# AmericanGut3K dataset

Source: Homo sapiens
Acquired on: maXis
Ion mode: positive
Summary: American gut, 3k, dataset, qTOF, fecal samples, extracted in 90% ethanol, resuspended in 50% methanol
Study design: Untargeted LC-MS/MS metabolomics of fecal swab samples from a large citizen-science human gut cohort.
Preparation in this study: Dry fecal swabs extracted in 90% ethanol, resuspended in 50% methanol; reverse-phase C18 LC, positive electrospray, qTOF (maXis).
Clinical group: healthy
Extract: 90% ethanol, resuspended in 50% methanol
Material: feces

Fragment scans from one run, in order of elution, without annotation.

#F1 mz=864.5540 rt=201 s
mass <- c(864.552, 855.542, 855.050, 490.303, 255.159, 557.360, 323.701, 268.166, 546.348, 856.041, 310.696, 366.229, 287.175, 408.760, 422.268, 124.076, 856.561, 435.270, 557.858, 434.773, 261.161, 558.854, 490.809, 532.843, 366.735, 516.328, 138.091, 313.191)
RelativeIntensity <- c(100, 49, 44, 33, 29, 28, 25, 23, 22, 22, 22, 21, 17, 16, 15, 15, 14, 14, 14, 13, 13, 12, 12, 12, 11, 11, 11, 11)

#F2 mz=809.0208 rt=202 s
mass <- c(809.022, 800.011, 799.511, 501.823, 800.515, 379.238, 255.159, 434.772, 353.220, 310.692, 323.701, 366.223, 242.151, 268.170, 503.312, 366.732, 490.308, 502.322, 336.708, 459.296, 503.815, 464.287, 435.274, 422.268, 287.175, 297.682, 261.158, 313.194)
RelativeIntensity <- c(100, 63, 61, 41, 33, 28, 26, 23, 22, 21, 21, 21, 20, 19, 19, 17, 16, 16, 16, 16, 16, 15, 15, 15, 14, 14, 13, 13)

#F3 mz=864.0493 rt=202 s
mass <- c(864.052, 855.048, 855.544, 856.047, 268.169, 242.149, 310.694, 366.226, 557.358, 379.236, 255.160, 323.700, 558.849, 477.295, 447.779, 434.777, 392.240, 515.343, 190.126, 856.554, 435.267, 490.302, 451.282, 503.308, 176.106, 313.192, 559.349, 287.179)
RelativeIntensity <- c(100, 34, 28, 22, 14, 14, 13, 13, 12, 11, 11, 9, 9, 9, 9, 9, 8, 8, 7, 7, 7, 7, 7, 6, 6, 6, 6, 6)

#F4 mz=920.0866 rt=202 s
mass <- c(920.079, 910.579, 255.161, 911.582, 310.696, 209.131, 447.776, 911.075, 490.308, 311.193, 917.551, 490.819, 213.134, 915.552, 516.317, 366.732, 883.011, 324.208, 627.382, 532.830, 176.113, 323.698, 612.893, 124.075, 733.405, 150.091, 392.744, 235.139)
RelativeIntensity <- c(100, 44, 41, 32, 30, 28, 27, 25, 23, 23, 21, 21, 20, 20, 20, 19, 18, 18, 17, 17, 16, 16, 16, 16, 16, 15, 15, 15)

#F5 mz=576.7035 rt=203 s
mass <- c(570.703, 570.367, 457.298, 571.033, 571.373, 310.691, 355.891, 379.241, 576.703, 428.952, 323.703, 456.956, 392.238, 379.738, 318.873, 86.062, 190.121, 255.159, 400.263, 268.168, 409.917, 457.953, 202.120, 466.960, 169.098, 372.905, 200.111, 364.231)
RelativeIntensity <- c(100, 85, 37, 30, 29, 17, 17, 15, 13, 12, 12, 12, 11, 11, 11, 10, 9, 9, 9, 9, 8, 8, 8, 8, 8, 7, 7, 7)

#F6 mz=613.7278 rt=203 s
mass <- c(607.390, 607.723, 608.058, 611.343, 470.262, 608.387, 268.169, 613.731, 579.039, 345.180, 401.251, 475.296, 86.062, 323.701, 486.261, 447.780, 346.885, 409.274, 228.138, 133.086, 447.282, 164.104, 156.086, 467.289, 494.653, 522.680, 211.121, 298.191)
RelativeIntensity <- c(100, 98, 72, 70, 37, 31, 20, 20, 20, 19, 17, 17, 16, 16, 15, 14, 14, 14, 13, 13, 12, 12, 11, 11, 11, 11, 10, 10)

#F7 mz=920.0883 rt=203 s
mass <- c(920.090, 911.083, 910.579, 242.153, 353.216, 176.107, 911.577, 366.230, 558.847, 297.688, 408.757, 570.372, 490.806, 570.870, 613.400, 545.838, 310.693, 421.760, 562.346, 202.123, 261.159, 366.730, 457.283, 379.241, 916.578, 477.306, 323.705, 150.091)
RelativeIntensity <- c(100, 43, 33, 25, 23, 22, 22, 19, 19, 19, 17, 17, 17, 16, 16, 16, 16, 16, 15, 15, 15, 14, 14, 14, 13, 13, 12, 12)

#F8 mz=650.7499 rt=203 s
mass <- c(644.751, 644.409, 645.083, 645.422, 474.302, 242.152, 176.105, 401.253, 268.168, 447.773, 475.296, 393.251, 138.090, 190.122, 448.279, 445.959, 392.925, 438.274, 502.680, 633.357, 355.887, 483.981, 421.761, 196.122, 156.092, 438.942, 202.120, 262.165)
RelativeIntensity <- c(100, 77, 57, 45, 22, 21, 20, 20, 19, 17, 17, 16, 16, 16, 15, 15, 14, 13, 13, 13, 12, 12, 12, 12, 11, 11, 11, 11)

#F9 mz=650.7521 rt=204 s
mass <- c(644.746, 644.416, 645.080, 86.060, 429.940, 446.943, 392.915, 255.159, 483.972, 644.360, 616.411, 650.750, 268.170, 644.865, 502.991, 421.758, 242.151, 323.707, 290.188, 176.105, 187.124, 645.408, 239.152, 353.722, 474.304, 150.090, 310.699, 447.282)
RelativeIntensity <- c(100, 51, 50, 19, 19, 17, 17, 16, 15, 15, 13, 13, 13, 13, 12, 12, 12, 12, 10, 10, 10, 10, 9, 9, 8, 8, 8, 8)

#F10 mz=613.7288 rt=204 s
mass <- c(607.724, 607.387, 611.345, 608.059, 608.396, 613.728, 366.224, 470.271, 465.968, 86.059, 209.125, 447.279, 131.084, 242.147, 150.090, 287.173, 235.148, 255.166, 138.090, 438.940, 486.268, 494.316, 379.233, 422.270, 197.132, 392.907, 409.269, 438.271)
RelativeIntensity <- c(100, 98, 68, 37, 34, 27, 18, 18, 17, 14, 13, 13, 13, 12, 12, 11, 11, 11, 11, 11, 11, 11, 10, 10, 10, 10, 10, 10)

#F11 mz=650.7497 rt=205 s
mass <- c(644.748, 644.414, 645.084, 645.411, 438.272, 644.358, 401.253, 474.304, 421.765, 86.059, 502.655, 190.123, 616.734, 138.092, 447.279, 445.955, 483.968, 484.309, 177.111, 435.269, 89.058, 434.765, 392.916, 347.216, 323.705, 475.284, 353.217, 228.137)
RelativeIntensity <- c(100, 72, 68, 27, 13, 13, 12, 11, 11, 10, 10, 9, 9, 8, 8, 8, 8, 8, 8, 7, 6, 6, 6, 6, 6, 6, 6, 6)

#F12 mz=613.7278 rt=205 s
mass <- c(607.721, 608.058, 607.387, 176.106, 608.384, 392.913, 611.335, 465.977, 613.733, 438.276, 401.250, 255.162, 86.059, 379.738, 379.243, 318.867, 345.182, 364.225, 323.703, 310.694, 486.265, 297.686, 429.936, 421.766, 190.121, 169.099, 579.705, 434.774)
RelativeIntensity <- c(100, 81, 80, 46, 45, 40, 38, 36, 33, 32, 28, 28, 27, 27, 26, 25, 25, 24, 23, 23, 23, 21, 21, 20, 19, 18, 17, 17)

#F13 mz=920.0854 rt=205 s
mass <- c(920.084, 911.082, 310.694, 255.157, 910.580, 235.146, 911.588, 268.167, 570.364, 323.700, 336.711, 379.239, 477.296, 613.397, 503.813, 503.315, 421.762, 324.201, 287.175, 575.354, 656.896, 575.864, 507.307, 532.829, 490.809, 349.720, 408.747, 457.280)
RelativeIntensity <- c(100, 43, 39, 34, 30, 24, 22, 22, 20, 19, 18, 16, 16, 15, 15, 14, 14, 14, 13, 13, 13, 13, 12, 12, 12, 12, 12, 12)

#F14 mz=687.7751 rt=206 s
mass <- c(681.772, 682.101, 681.436, 687.771, 682.439, 255.157, 429.936, 379.233, 483.974, 355.893, 682.765, 138.090, 511.329, 438.273, 490.810, 336.707, 268.173, 261.161, 540.014, 448.283, 483.307, 653.437, 364.224, 482.969, 401.918, 503.655, 402.254, 484.296)
RelativeIntensity <- c(100, 98, 87, 48, 43, 27, 25, 23, 22, 21, 20, 20, 20, 19, 18, 17, 17, 16, 16, 14, 13, 13, 12, 12, 12, 12, 12, 12)

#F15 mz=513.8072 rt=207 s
mass <- c(133.084, 89.059, 505.296, 177.110, 254.142, 505.794, 503.313, 166.089, 494.298, 309.193, 221.132, 155.098, 188.102, 232.130, 199.123, 87.046, 506.287, 102.066, 90.061, 243.154, 494.796, 207.047, 298.170, 229.120, 509.073, 134.092, 374.067, 475.312)
RelativeIntensity <- c(100, 97, 78, 48, 44, 41, 35, 32, 32, 28, 27, 26, 24, 24, 18, 17, 16, 15, 15, 14, 14, 14, 13, 12, 12, 12, 12, 12)

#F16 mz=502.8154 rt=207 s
mass <- c(133.085, 89.059, 177.112, 221.137, 199.123, 501.260, 155.100, 210.107, 87.041, 131.070, 166.090, 102.069, 147.070, 232.127, 144.074, 494.808, 276.158, 265.161, 482.223, 377.127, 194.115, 158.971, 501.188, 333.154, 494.299, 310.692, 402.261, 440.739)
RelativeIntensity <- c(100, 57, 53, 37, 18, 16, 15, 14, 13, 12, 12, 10, 10, 8, 8, 8, 8, 7, 7, 7, 7, 6, 6, 6, 6, 6, 6, 6)

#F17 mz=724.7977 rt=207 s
mass <- c(719.132, 718.806, 718.460, 721.895, 255.162, 718.753, 392.913, 724.796, 719.464, 475.300, 521.658, 722.402, 466.956, 722.446, 366.736, 512.998, 150.090, 177.113, 336.712, 281.168, 297.686, 323.700, 325.196, 429.940, 512.662, 340.208, 216.138, 490.322)
RelativeIntensity <- c(100, 78, 69, 47, 35, 32, 32, 31, 30, 27, 25, 24, 24, 24, 23, 20, 20, 19, 19, 19, 19, 19, 19, 19, 19, 18, 18, 18)

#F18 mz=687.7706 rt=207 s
mass <- c(681.771, 681.434, 682.104, 687.780, 682.436, 176.107, 682.777, 482.976, 511.330, 310.695, 242.151, 483.314, 438.275, 466.959, 512.316, 255.162, 475.296, 392.911, 372.899, 401.258, 86.059, 133.084, 511.998, 164.103, 355.890, 521.009, 435.278, 511.662)
RelativeIntensity <- c(100, 77, 61, 27, 27, 15, 15, 14, 14, 13, 13, 12, 12, 11, 11, 11, 11, 11, 9, 9, 8, 8, 8, 8, 8, 7, 7, 7)

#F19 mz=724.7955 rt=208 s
mass <- c(718.789, 719.129, 718.458, 719.460, 724.802, 721.397, 558.352, 176.105, 719.794, 124.074, 722.397, 520.344, 164.106, 297.690, 466.962, 133.087, 268.168, 478.293, 287.172, 197.129, 548.358, 483.966, 323.701, 347.221, 491.983, 520.000, 177.112, 182.113)
RelativeIntensity <- c(100, 79, 52, 52, 48, 47, 42, 35, 31, 29, 27, 26, 24, 24, 22, 21, 20, 19, 19, 18, 17, 17, 16, 16, 16, 16, 16, 16)

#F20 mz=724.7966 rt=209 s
mass <- c(718.792, 718.462, 719.133, 724.797, 719.465, 520.334, 722.403, 176.108, 429.935, 519.998, 520.994, 383.908, 268.166, 721.891, 157.100, 255.159, 182.108, 721.373, 393.247, 261.165, 401.253, 719.804, 169.099, 209.131, 318.868, 346.214, 324.203, 438.279)
RelativeIntensity <- c(100, 98, 75, 46, 37, 32, 28, 24, 23, 23, 22, 20, 20, 20, 18, 18, 18, 17, 17, 16, 16, 16, 15, 15, 15, 15, 14, 14)

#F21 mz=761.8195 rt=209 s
mass <- c(755.819, 756.149, 761.815, 512.323, 755.483, 756.482, 255.158, 756.812, 466.955, 297.687, 202.126, 429.931, 261.159, 379.233, 392.244, 529.672, 242.151, 164.104, 475.320, 751.947, 503.983, 558.012, 558.349, 311.192, 529.997, 577.709, 557.019, 366.226)
RelativeIntensity <- c(100, 95, 64, 42, 42, 37, 36, 33, 31, 28, 26, 25, 24, 24, 23, 22, 20, 20, 19, 19, 19, 19, 19, 19, 19, 19, 18, 18)

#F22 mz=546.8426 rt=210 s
mass <- c(89.059, 133.085, 177.112, 545.284, 221.136, 265.166, 232.129, 155.102, 144.077, 134.088, 298.674, 276.156, 199.129, 545.212, 188.100, 546.845, 210.117, 166.089, 538.330, 87.046, 243.150, 341.101, 538.829, 362.864, 275.155, 409.182, 331.173, 397.248)
RelativeIntensity <- c(100, 71, 57, 46, 37, 18, 13, 13, 11, 10, 9, 9, 9, 9, 8, 7, 7, 7, 7, 6, 6, 5, 5, 5, 5, 5, 5, 5)

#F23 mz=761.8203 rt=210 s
mass <- c(756.162, 761.828, 755.817, 755.483, 429.937, 557.357, 512.664, 475.304, 756.490, 475.968, 512.329, 756.810, 255.159, 467.296, 138.092, 521.325, 438.280, 150.089, 310.690, 242.153, 176.108, 521.004, 216.135, 356.176, 364.223, 457.287, 379.232, 559.344)
RelativeIntensity <- c(100, 94, 86, 72, 68, 54, 50, 43, 40, 39, 38, 38, 36, 33, 31, 31, 30, 28, 28, 27, 26, 25, 23, 22, 22, 22, 20, 20)

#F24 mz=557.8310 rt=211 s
mass <- c(133.086, 549.318, 89.059, 557.832, 177.110, 232.131, 549.825, 166.088, 210.115, 546.843, 555.860, 547.336, 221.138, 276.156, 188.103, 538.326, 254.141, 265.166, 155.100, 555.355, 144.078, 199.126, 87.045, 266.176, 117.092, 550.322, 298.168, 425.228)
RelativeIntensity <- c(100, 76, 73, 54, 53, 30, 28, 25, 24, 22, 20, 20, 19, 18, 16, 16, 15, 15, 12, 10, 10, 9, 9, 9, 9, 8, 8, 8)

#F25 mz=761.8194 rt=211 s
mass <- c(755.819, 756.153, 761.822, 755.480, 475.291, 401.252, 549.676, 429.941, 512.660, 392.745, 89.059, 202.121, 503.987, 586.377, 379.231, 475.983, 557.023, 558.011, 167.089, 512.317, 242.164, 323.704, 467.296, 335.876, 710.440, 255.159, 261.158, 714.400)
RelativeIntensity <- c(100, 78, 51, 46, 32, 30, 29, 23, 22, 19, 18, 17, 17, 16, 15, 15, 15, 15, 15, 15, 14, 13, 13, 13, 12, 12, 12, 12)

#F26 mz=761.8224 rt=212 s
mass <- c(755.819, 755.479, 756.154, 761.813, 756.491, 557.019, 438.271, 512.317, 756.826, 558.353, 549.344, 475.297, 202.122, 484.302, 392.920, 383.911, 311.194, 297.692, 384.239, 199.150, 310.695, 379.234, 235.146, 586.048, 557.365, 327.210, 421.760, 325.206)
RelativeIntensity <- c(100, 75, 66, 56, 37, 28, 22, 21, 18, 18, 15, 14, 13, 12, 12, 11, 11, 10, 10, 10, 10, 10, 10, 10, 9, 9, 9, 8)

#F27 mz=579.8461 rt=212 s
mass <- c(579.845, 571.332, 133.085, 89.058, 177.112, 571.834, 577.870, 569.361, 144.076, 568.852, 210.113, 572.341, 254.144, 221.138, 188.103, 577.350, 276.152, 569.857, 560.340, 232.132, 166.091, 572.839, 570.695, 87.041, 193.047, 237.077, 309.188, 230.164)
RelativeIntensity <- c(100, 88, 78, 73, 57, 46, 29, 26, 24, 24, 23, 17, 16, 15, 14, 14, 14, 12, 9, 9, 9, 9, 8, 8, 8, 8, 8, 7)

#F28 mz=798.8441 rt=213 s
mass <- c(792.843, 798.846, 793.163, 792.509, 793.511, 549.684, 594.049, 512.329, 595.380, 475.292, 594.372, 392.247, 169.100, 512.984, 401.251, 261.159, 310.693, 401.930, 364.230, 287.174, 124.075, 311.198, 549.346, 764.468, 297.692, 466.960, 586.366, 558.370)
RelativeIntensity <- c(100, 86, 67, 66, 50, 36, 31, 30, 27, 26, 26, 23, 22, 22, 22, 21, 21, 21, 20, 19, 19, 19, 19, 19, 19, 19, 18, 18)

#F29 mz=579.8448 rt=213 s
mass <- c(133.085, 89.058, 177.109, 579.841, 571.328, 254.143, 87.043, 210.114, 221.136, 577.859, 166.092, 276.156, 124.078, 571.837, 577.301, 353.221, 577.358, 243.160, 199.125, 569.362, 134.089, 265.162, 572.339, 578.327, 162.095, 144.079, 268.167, 577.399)
RelativeIntensity <- c(100, 95, 91, 56, 45, 40, 38, 36, 35, 33, 30, 28, 27, 25, 24, 22, 21, 20, 19, 19, 19, 18, 18, 18, 17, 17, 16, 15)

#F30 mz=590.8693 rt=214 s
mass <- c(133.085, 89.059, 589.310, 177.111, 221.139, 188.105, 230.149, 232.131, 144.076, 295.684, 397.255, 276.152, 525.288, 582.363, 442.288, 586.343, 281.151, 252.162, 344.172, 178.116, 327.194, 377.101, 405.757, 155.120, 175.096, 298.168, 578.844, 589.195)
RelativeIntensity <- c(100, 78, 54, 51, 20, 18, 13, 12, 11, 11, 10, 10, 9, 9, 8, 8, 8, 8, 8, 8, 8, 7, 7, 7, 7, 7, 7, 7)

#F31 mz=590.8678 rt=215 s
mass <- c(133.086, 89.061, 177.112, 589.306, 590.869, 166.088, 188.100, 265.166, 221.142, 243.154, 90.063, 287.176, 582.857, 144.077, 254.145, 87.045, 155.100, 466.236, 210.115, 296.188, 199.131, 503.314, 178.116, 232.125, 582.360, 295.697, 126.089, 589.248)
RelativeIntensity <- c(100, 53, 49, 31, 20, 16, 16, 15, 15, 13, 13, 13, 12, 12, 11, 11, 11, 11, 10, 10, 9, 9, 9, 9, 9, 9, 9, 8)

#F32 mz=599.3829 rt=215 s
mass <- c(590.874, 133.085, 593.341, 89.058, 177.110, 595.132, 210.118, 591.380, 251.119, 591.867, 594.350, 265.170, 597.322, 582.351, 365.152, 221.139, 346.171, 90.062, 552.617, 134.088, 199.127, 209.134, 188.098, 373.908, 439.678, 222.140, 582.852, 166.086)
RelativeIntensity <- c(100, 95, 81, 69, 62, 52, 50, 41, 35, 32, 31, 30, 29, 28, 24, 24, 24, 23, 22, 22, 21, 20, 20, 20, 20, 19, 18, 18)

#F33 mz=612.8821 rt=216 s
mass <- c(611.338, 468.248, 133.085, 593.335, 89.059, 177.107, 344.174, 469.250, 221.134, 594.340, 343.164, 345.175, 301.151, 329.162, 144.078, 604.868, 243.150, 166.090, 276.159, 199.127, 611.236, 254.142, 604.370, 285.157, 327.206, 595.332, 188.101, 283.143)
RelativeIntensity <- c(100, 82, 67, 52, 46, 34, 32, 31, 27, 26, 24, 23, 19, 16, 16, 13, 12, 12, 11, 11, 10, 10, 10, 9, 9, 9, 8, 8)

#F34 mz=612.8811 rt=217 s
mass <- c(89.060, 611.345, 133.085, 468.250, 177.112, 593.334, 469.251, 343.162, 166.090, 344.171, 594.335, 221.135, 243.150, 188.103, 87.046, 222.139, 345.177, 301.153, 175.095, 470.245, 211.116, 285.156, 199.127, 208.129, 604.885, 124.083, 331.170, 210.109)
RelativeIntensity <- c(100, 89, 87, 75, 59, 53, 37, 31, 30, 27, 23, 20, 20, 19, 18, 14, 14, 14, 14, 14, 12, 12, 12, 12, 12, 11, 11, 11)

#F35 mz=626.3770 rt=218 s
mass <- c(623.033, 624.036, 133.085, 177.112, 89.059, 221.137, 541.010, 623.341, 468.248, 344.171, 593.336, 622.033, 466.237, 247.935, 591.317, 624.364)
RelativeIntensity <- c(100, 25, 17, 16, 10, 8, 8, 7, 7, 6, 6, 5, 5, 5, 5, 5)

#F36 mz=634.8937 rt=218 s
mass <- c(89.059, 133.084, 633.339, 510.225, 177.111, 634.900, 117.092, 633.297, 509.211, 511.217, 221.136, 450.198, 102.069, 254.141, 265.166, 155.098, 492.214, 295.688, 243.149, 222.141, 438.160, 508.208, 142.090, 309.192, 539.802, 205.150, 578.065, 343.128)
RelativeIntensity <- c(100, 88, 46, 44, 41, 32, 30, 25, 24, 24, 23, 21, 17, 15, 15, 15, 14, 13, 12, 12, 11, 11, 10, 10, 10, 9, 9, 9)

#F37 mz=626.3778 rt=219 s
mass <- c(623.032, 624.030, 468.248, 593.331, 89.059, 591.318, 344.169, 469.251, 133.086, 541.013, 285.160, 177.112, 466.238, 393.970, 622.023, 624.351, 243.150, 478.986, 245.938, 467.238, 394.967, 221.136, 252.928, 594.338, 243.938)
RelativeIntensity <- c(100, 26, 17, 14, 11, 9, 8, 8, 8, 7, 7, 7, 7, 6, 5, 5, 5, 5, 5, 5, 5, 5, 5, 4, 4)

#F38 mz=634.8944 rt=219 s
mass <- c(133.087, 89.059, 510.222, 177.112, 509.212, 511.224, 634.896, 254.143, 633.294, 87.045, 155.096, 287.181, 243.149, 343.142, 219.124, 324.237, 117.063, 265.170, 632.354, 359.117, 344.177, 175.095, 401.139, 592.318, 224.067, 296.978, 513.755, 584.356)
RelativeIntensity <- c(100, 72, 60, 52, 36, 33, 28, 27, 23, 22, 21, 19, 18, 18, 16, 16, 14, 14, 14, 13, 12, 11, 11, 11, 11, 11, 11, 11)

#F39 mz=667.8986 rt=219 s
mass <- c(667.897, 89.060, 665.427, 133.085, 656.910, 659.886, 177.112, 657.920, 144.076, 221.138, 665.926, 660.420, 659.389, 276.154, 155.101, 249.137, 131.067, 450.022, 252.166, 658.417, 90.064, 193.051, 232.142, 363.116, 665.292, 239.148, 407.725, 272.130)
RelativeIntensity <- c(100, 82, 55, 47, 33, 31, 27, 24, 23, 23, 23, 15, 14, 13, 13, 11, 11, 11, 11, 11, 9, 9, 9, 9, 9, 9, 9, 9)

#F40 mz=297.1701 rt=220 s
mass <- c(126.090, 211.121, 269.134, 83.085, 270.135, 124.075, 171.107, 285.157, 210.117, 297.173, 268.167, 131.064, 249.998, 195.094, 201.083, 83.069, 213.142, 129.091, 166.098, 220.111, 254.115, 267.154, 179.067, 277.923, 127.095, 247.081, 197.102, 183.092)
RelativeIntensity <- c(100, 43, 34, 33, 30, 23, 21, 21, 18, 17, 16, 12, 12, 11, 11, 10, 10, 10, 10, 10, 10, 10, 9, 9, 9, 9, 9, 8)

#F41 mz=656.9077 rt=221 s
mass <- c(133.085, 177.112, 89.059, 655.359, 265.168, 656.915, 591.321, 199.127, 274.181, 654.352, 180.104, 650.403, 87.041, 134.091, 434.767, 209.126, 239.118, 529.547, 548.020, 103.038, 155.100, 650.170, 156.108, 331.171, 618.302, 214.910, 401.181, 409.154)
RelativeIntensity <- c(100, 94, 68, 47, 38, 33, 28, 22, 21, 17, 16, 16, 16, 16, 16, 15, 14, 14, 14, 14, 14, 14, 13, 13, 13, 13, 13, 13)

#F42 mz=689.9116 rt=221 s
mass <- c(689.910, 133.086, 687.935, 687.443, 177.110, 89.057, 682.408, 681.886, 681.388, 146.093, 323.699, 688.364, 236.163, 363.112, 558.823, 679.421, 682.089, 682.899, 344.171, 164.109, 111.079, 566.177, 190.122, 321.178, 349.199, 524.180, 348.093, 407.927)
RelativeIntensity <- c(100, 87, 41, 31, 30, 25, 24, 18, 18, 17, 14, 14, 13, 13, 11, 11, 11, 11, 10, 10, 9, 9, 9, 9, 9, 9, 9, 9)

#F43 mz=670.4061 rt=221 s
mass <- c(89.059, 133.085, 177.113, 221.138, 668.402, 667.909, 175.098, 283.171, 633.288, 199.125, 210.114, 309.186, 193.128, 401.140, 131.069, 524.271, 619.314, 631.277, 340.213, 534.311, 667.369, 572.323, 287.000, 627.262, 667.327, 258.123, 659.389, 128.058)
RelativeIntensity <- c(100, 53, 41, 38, 33, 31, 24, 22, 21, 19, 16, 14, 13, 12, 12, 12, 12, 12, 12, 12, 12, 11, 11, 11, 11, 11, 11, 10)

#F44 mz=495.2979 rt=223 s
mass <- c(414.337, 396.327, 415.338, 495.297, 397.328, 416.346)
RelativeIntensity <- c(100, 59, 26, 18, 16, 5)

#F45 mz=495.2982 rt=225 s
mass <- c(414.335, 396.326, 415.339, 397.331, 495.296, 89.059, 133.087, 416.346, 210.115, 177.112, 102.069)
RelativeIntensity <- c(100, 70, 29, 23, 18, 10, 8, 7, 6, 6, 4)

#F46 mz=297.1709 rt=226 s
mass <- c(83.086, 285.160, 126.087, 297.167, 166.087, 125.081, 124.077, 180.100, 225.136, 271.143, 283.144, 272.163, 212.128, 127.093, 84.090, 238.142, 283.171, 286.164, 210.118, 198.116, 285.095, 203.152, 211.121, 121.093, 208.964, 136.918, 267.167, 226.152)
RelativeIntensity <- c(100, 100, 97, 75, 64, 63, 56, 39, 36, 33, 32, 31, 30, 29, 29, 28, 27, 26, 24, 23, 22, 21, 21, 20, 20, 19, 19, 19)

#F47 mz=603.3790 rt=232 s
mass <- c(215.128, 603.379, 180.100, 303.175, 567.334, 585.353, 259.154, 133.085, 216.132, 347.216, 89.059, 197.118)
RelativeIntensity <- c(100, 20, 14, 14, 13, 12, 11, 10, 7, 6, 5, 4)

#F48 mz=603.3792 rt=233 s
mass <- c(215.127, 180.100, 303.184, 585.351, 603.371, 133.085, 216.132, 586.351, 601.345, 259.155, 177.113, 347.209, 89.060, 567.334, 147.120, 197.119, 241.144, 233.130)
RelativeIntensity <- c(100, 16, 16, 14, 12, 12, 9, 9, 8, 8, 7, 7, 7, 5, 5, 5, 4, 4)

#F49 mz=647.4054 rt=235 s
mass <- c(215.127, 647.401, 303.178, 629.372, 259.155, 611.366, 216.129, 197.118, 630.375, 133.083)
RelativeIntensity <- c(100, 20, 15, 15, 12, 9, 9, 8, 7, 6)

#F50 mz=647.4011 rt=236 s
mass <- c(215.128, 259.155, 89.059, 611.369, 647.410, 303.172, 197.114, 630.379, 216.133, 133.084, 629.379, 612.370, 217.133, 241.141, 644.004, 347.204, 181.101, 180.099, 125.092, 391.228, 621.996, 178.115, 179.137, 339.163)
RelativeIntensity <- c(100, 28, 23, 21, 20, 14, 11, 11, 11, 9, 7, 7, 6, 6, 6, 6, 5, 5, 4, 4, 4, 4, 4, 4)

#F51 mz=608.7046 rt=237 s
mass <- c(180.101, 303.169, 89.059, 164.070, 177.112, 482.226, 133.087, 124.077, 182.086, 243.144, 181.104, 102.066, 139.052, 155.106, 336.121, 87.043, 304.174, 359.290, 361.188, 486.259, 197.112, 593.333, 258.192, 301.158, 443.143, 155.128, 466.226, 111.071)
RelativeIntensity <- c(100, 71, 19, 17, 16, 12, 11, 8, 7, 7, 7, 6, 6, 6, 6, 5, 5, 5, 5, 5, 5, 5, 5, 5, 5, 5, 5, 5)
